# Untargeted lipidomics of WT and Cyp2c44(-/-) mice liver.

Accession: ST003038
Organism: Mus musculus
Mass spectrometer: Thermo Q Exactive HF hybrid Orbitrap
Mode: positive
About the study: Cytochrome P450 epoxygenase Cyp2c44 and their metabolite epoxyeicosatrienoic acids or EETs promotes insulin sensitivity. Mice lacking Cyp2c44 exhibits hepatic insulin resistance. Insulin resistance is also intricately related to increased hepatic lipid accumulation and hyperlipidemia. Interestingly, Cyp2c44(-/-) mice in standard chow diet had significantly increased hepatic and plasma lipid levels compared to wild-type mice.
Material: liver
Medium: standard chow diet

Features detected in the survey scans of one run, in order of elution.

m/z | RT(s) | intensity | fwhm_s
814.5983 | 550 | 4.6e6 | 3
203.6679 | 550 | 4.3e6 | 3
203.6740 | 550 | 3.8e6 | 3
814.6178 | 550 | 3.3e6 | 3
742.5983 | 550 | 3.0e6 | 3
758.6070 | 550 | 2.4e6 | 5
814.8045 | 550 | 1.3e6 | 3
774.6033 | 552 | 6.5e6 | 6
1562.2615 | 552 | 1.3e6 | 6
787.2595 | 553 | 3.6e6 | 6
810.6838 | 554 | 4.3e6 | 5
628.6037 | 554 | 3.1e6 | 5
566.5504 | 554 | 3.0e6 | 5
676.5870 | 554 | 1.8e6 | 5
918.6928 | 554 | 1.3e6 | 4
748.5884 | 554 | 1.3e6 | 4
809.6543 | 554 | 1.1e6 | 5
878.6978 | 554 | 1.1e6 | 6
830.6606 | 554 | 1.1e6 | 6
714.6046 | 555 | 5.4e6 | 4
672.5936 | 555 | 3.8e6 | 4
852.6846 | 555 | 3.5e6 | 4
829.6909 | 555 | 3.3e6 | 5
776.7884 | 555 | 1.8e6 | 5
766.6587 | 555 | 1.7e6 | 5
922.7697 | 555 | 1.5e6 | 6
856.6774 | 555 | 1.3e6 | 8
678.6059 | 555 | 1.2e6 | 4
800.6535 | 555 | 1.1e6 | 4
1045.7915 | 555 | 9.5e5 | 4
576.5710 | 556 | 8.0e6 | 4
652.5884 | 556 | 6.0e6 | 5
903.7494 | 556 | 4.0e6 | 15
718.5993 | 556 | 3.0e6 | 5
756.6150 | 556 | 2.2e6 | 5
854.6965 | 556 | 2.1e6 | 4
680.5841 | 556 | 1.9e6 | 4
555.4770 | 556 | 1.9e6 | 7
1588.3467 | 556 | 1.7e6 | 4
832.7031 | 556 | 1.6e6 | 7
831.6998 | 556 | 1.6e6 | 5
1030.7886 | 556 | 1.5e6 | 9
811.6046 | 556 | 1.4e6 | 10
600.5566 | 556 | 1.2e6 | 4
860.6799 | 556 | 1.1e6 | 7
835.6047 | 556 | 1.0e6 | 9
1071.8105 | 556 | 9.8e5 | 4
948.7806 | 556 | 8.9e5 | 17
791.6871 | 557 | 8.6e6 | 8
906.2608 | 557 | 2.4e6 | 4
858.7215 | 557 | 1.2e6 | 7
666.6397 | 558 | 7.5e6 | 4
200.4171 | 558 | 6.1e6 | 5
894.6945 | 558 | 5.3e6 | 4
200.4232 | 558 | 4.7e6 | 5
200.6679 | 558 | 3.0e6 | 5
200.6739 | 558 | 2.3e6 | 5
788.6150 | 558 | 1.5e6 | 5
736.7566 | 558 | 1.3e6 | 5
716.6179 | 558 | 1.2e6 | 6
823.6685 | 558 | 1.0e6 | 5
737.7569 | 558 | 1.0e6 | 4
758.6077 | 559 | 3.0e6 | 3
687.7038 | 559 | 1.1e6 | 3
932.7917 | 559 | 9.0e6 | 5
818.6643 | 559 | 8.4e6 | 3
706.7447 | 559 | 7.1e6 | 3
690.6044 | 559 | 6.9e6 | 6
910.7510 | 559 | 6.8e6 | 8
616.6035 | 559 | 6.0e6 | 4
760.6231 | 559 | 5.5e6 | 4
960.7658 | 559 | 5.3e6 | 8
786.6034 | 559 | 5.1e6 | 17
596.5976 | 559 | 4.9e6 | 3
202.2162 | 559 | 4.4e6 | 5
720.6156 | 559 | 4.2e6 | 4
954.7753 | 559 | 4.1e6 | 8
884.7357 | 559 | 3.6e6 | 8
974.7513 | 559 | 2.9e6 | 3
792.5556 | 559 | 2.2e6 | 8
980.7923 | 559 | 2.0e6 | 8
759.6397 | 559 | 2.0e6 | 4
768.5557 | 559 | 2.0e6 | 8
984.7643 | 559 | 1.9e6 | 9
908.7340 | 559 | 1.7e6 | 6
986.7782 | 559 | 1.5e6 | 9
1047.8087 | 559 | 1.4e6 | 6
834.8290 | 559 | 1.3e6 | 5
1012.7814 | 559 | 1.2e6 | 13
674.6095 | 559 | 1.1e6 | 4
378.2120 | 559 | 9.6e5 | 8
1226.8953 | 559 | 9.4e5 | 4
882.7182 | 559 | 9.4e5 | 7
996.7852 | 559 | 9.1e5 | 10
1028.7720 | 559 | 9.1e5 | 6
293.2110 | 559 | 8.9e5 | 3
1244.9089 | 559 | 8.8e5 | 7
551.4816 | 560 | 8.9e6 | 4
692.6200 | 560 | 7.7e6 | 4
590.5871 | 560 | 7.1e6 | 3
934.7508 | 560 | 6.7e6 | 7
698.6093 | 560 | 5.3e6 | 3
880.7604 | 560 | 5.1e6 | 4
878.7459 | 560 | 4.2e6 | 4
862.7516 | 560 | 3.4e6 | 4
956.7906 | 560 | 3.1e6 | 5
369.3512 | 560 | 2.9e6 | 6
796.6480 | 560 | 2.8e6 | 3
1014.7961 | 560 | 2.4e6 | 8
853.7305 | 560 | 2.2e6 | 3
847.7283 | 560 | 1.9e6 | 5
728.6354 | 560 | 1.8e6 | 5
579.5333 | 560 | 1.6e6 | 5
648.5950 | 560 | 1.3e6 | 2
997.7904 | 560 | 1.3e6 | 3
898.7562 | 560 | 1.2e6 | 15
804.8193 | 560 | 1.1e6 | 5
785.6548 | 560 | 1.1e6 | 4
631.5661 | 560 | 1.0e6 | 3
972.7844 | 560 | 9.6e5 | 7
575.5035 | 560 | 9.6e5 | 4
786.6403 | 560 | 9.2e5 | 4
872.7378 | 560 | 8.9e5 | 8
605.5494 | 561 | 3.3e6 | 4
732.6158 | 561 | 2.9e6 | 4
341.3047 | 561 | 2.7e6 | 5
339.2891 | 561 | 2.7e6 | 4
696.6319 | 561 | 2.0e6 | 3
598.5772 | 561 | 1.2e6 | 4
300.9864 | 562 | 1.1e6 | 10
203.9274 | 563 | 8.1e6 | 6
204.1720 | 563 | 5.5e6 | 6
204.1781 | 563 | 4.2e6 | 6
816.1298 | 563 | 3.5e6 | 6
821.4990 | 563 | 3.1e6 | 5
815.2946 | 563 | 2.0e6 | 4
1048.8144 | 563 | 8.8e5 | 6
1463.3185 | 564 | 6.5e6 | 4
856.7125 | 564 | 1.8e6 | 6
815.2475 | 564 | 1.7e6 | 5
821.5483 | 564 | 1.4e6 | 5
726.6393 | 564 | 1.3e6 | 4
816.2500 | 564 | 9.8e5 | 5
708.6159 | 565 | 4.2e6 | 4
654.6406 | 565 | 2.7e6 | 4
837.6794 | 565 | 1.8e6 | 11
842.6686 | 565 | 1.5e6 | 6
794.6857 | 565 | 1.1e6 | 7
648.9320 | 565 | 1.0e6 | 4
818.8344 | 565 | 9.6e5 | 6
784.6464 | 566 | 7.5e6 | 4
1014.7547 | 566 | 3.7e6 | 3
773.6524 | 566 | 3.5e6 | 5
860.7371 | 566 | 2.3e6 | 12
912.7108 | 566 | 1.9e6 | 6
734.6320 | 566 | 1.7e6 | 9
622.3144 | 566 | 1.2e6 | 4
949.7837 | 566 | 1.2e6 | 4
1517.3446 | 566 | 1.1e6 | 3
772.6499 | 566 | 1.0e6 | 5
896.7374 | 566 | 9.4e5 | 10
1519.3549 | 566 | 9.2e5 | 3
895.7401 | 566 | 8.8e5 | 10
746.6303 | 567 | 6.2e6 | 5
700.6248 | 567 | 3.0e6 | 4
869.7265 | 567 | 2.5e6 | 5
555.4402 | 567 | 1.9e6 | 7
924.7716 | 567 | 1.4e6 | 7
923.7712 | 567 | 1.3e6 | 4
586.5909 | 567 | 1.1e6 | 3
1488.9890 | 567 | 1.1e6 | 4
1438.9696 | 567 | 1.1e6 | 4
1492.3342 | 567 | 1.0e6 | 3
964.7390 | 567 | 4.3e6 | 5
804.6847 | 567 | 4.1e6 | 4
383.3304 | 567 | 2.3e6 | 5
654.6040 | 567 | 2.1e6 | 4
1055.2984 | 567 | 1.9e6 | 3
1054.2992 | 567 | 1.6e6 | 3
1023.8109 | 567 | 1.6e6 | 3
820.7288 | 567 | 1.1e6 | 3
1049.8293 | 567 | 9.3e5 | 4
862.6938 | 568 | 5.9e6 | 6
932.7917 | 568 | 5.2e6 | 6
872.7094 | 568 | 4.7e6 | 4
836.6790 | 568 | 2.9e6 | 8
938.7251 | 568 | 1.7e6 | 6
778.8025 | 568 | 1.6e6 | 5
958.7500 | 568 | 1.3e6 | 3
988.7925 | 568 | 1.2e6 | 7
1212.9192 | 568 | 1.0e6 | 7
998.8026 | 568 | 9.7e5 | 5
876.8778 | 568 | 9.7e5 | 6
960.8205 | 568 | 9.3e5 | 6
1012.8237 | 568 | 9.3e5 | 4
1210.9032 | 568 | 9.1e5 | 7
662.6456 | 569 | 9.2e6 | 4
846.6946 | 569 | 7.6e6 | 3
914.7249 | 569 | 7.4e6 | 5
812.6776 | 569 | 6.4e6 | 3
